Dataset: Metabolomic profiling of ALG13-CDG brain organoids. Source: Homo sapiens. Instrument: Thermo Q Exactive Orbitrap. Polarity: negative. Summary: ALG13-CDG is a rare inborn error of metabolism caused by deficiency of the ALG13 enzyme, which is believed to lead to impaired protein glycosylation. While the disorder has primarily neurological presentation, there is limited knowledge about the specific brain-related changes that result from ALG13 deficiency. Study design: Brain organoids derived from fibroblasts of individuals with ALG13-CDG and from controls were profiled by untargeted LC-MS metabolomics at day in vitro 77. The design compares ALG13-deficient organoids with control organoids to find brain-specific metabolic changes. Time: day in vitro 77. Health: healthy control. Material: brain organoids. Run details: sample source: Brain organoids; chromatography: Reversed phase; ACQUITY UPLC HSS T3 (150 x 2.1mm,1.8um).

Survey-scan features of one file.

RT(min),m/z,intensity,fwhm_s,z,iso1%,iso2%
25.27,284.150,1.9e6,9,1,16,-
25.28,239.129,5.3e6,9,1,14,-
25.28,295.155,5.3e5,12,-,-,-
25.29,153.092,1.3e6,28,-,-,-
25.29,201.150,7.5e5,12,-,-,-
25.30,143.108,1.7e7,13,1,9,-
25.30,340.212,7.0e6,16,1,20,-
25.30,284.186,2.8e6,18,1,16,-
25.30,209.106,1.2e6,13,-,-,-
25.30,225.111,6.3e5,10,-,-,-
25.32,210.155,5.5e5,6,-,-,-
25.33,230.176,4.9e5,17,-,-,-
25.34,243.171,1.5e6,16,-,-,-
25.34,151.077,6.1e5,12,-,-,-
25.35,296.186,1.1e7,18,1,17,-
25.36,303.192,1.4e6,19,1,17,-
25.36,241.192,1.3e6,13,-,-,-
25.37,328.249,6.8e5,12,-,-,-
25.38,425.338,1.4e7,14,1,27,3
25.38,288.181,5.6e6,62,1,14,-
25.38,297.218,1.7e6,32,1,16,-
25.38,301.213,1.4e6,14,-,-,-
25.38,411.322,1.2e6,14,1,26,-
25.38,264.160,8.1e5,17,-,-,-
25.38,277.192,5.7e5,18,-,-,-
25.40,312.127,1.6e6,11,1,17,-
25.40,207.150,1.5e6,16,-,-,-
25.40,98.061,4.4e6,37,-,-,-
25.40,226.181,2.0e6,16,1,13,-
25.40,177.092,9.0e5,9,-,-,-
25.40,293.187,6.2e5,17,-,-,-
25.41,154.124,1.1e6,11,-,-,-
25.42,469.329,7.4e5,13,1,31,-
25.42,521.360,7.3e5,11,-,-,-
25.42,606.486,5.5e5,9,1,40,-
25.43,322.163,3.7e6,11,1,15,-
25.43,184.171,2.0e6,12,1,12,-
25.43,537.355,6.9e5,10,-,-,-
25.43,536.371,6.6e5,13,-,-,-
25.43,451.318,6.2e5,11,-,-,-
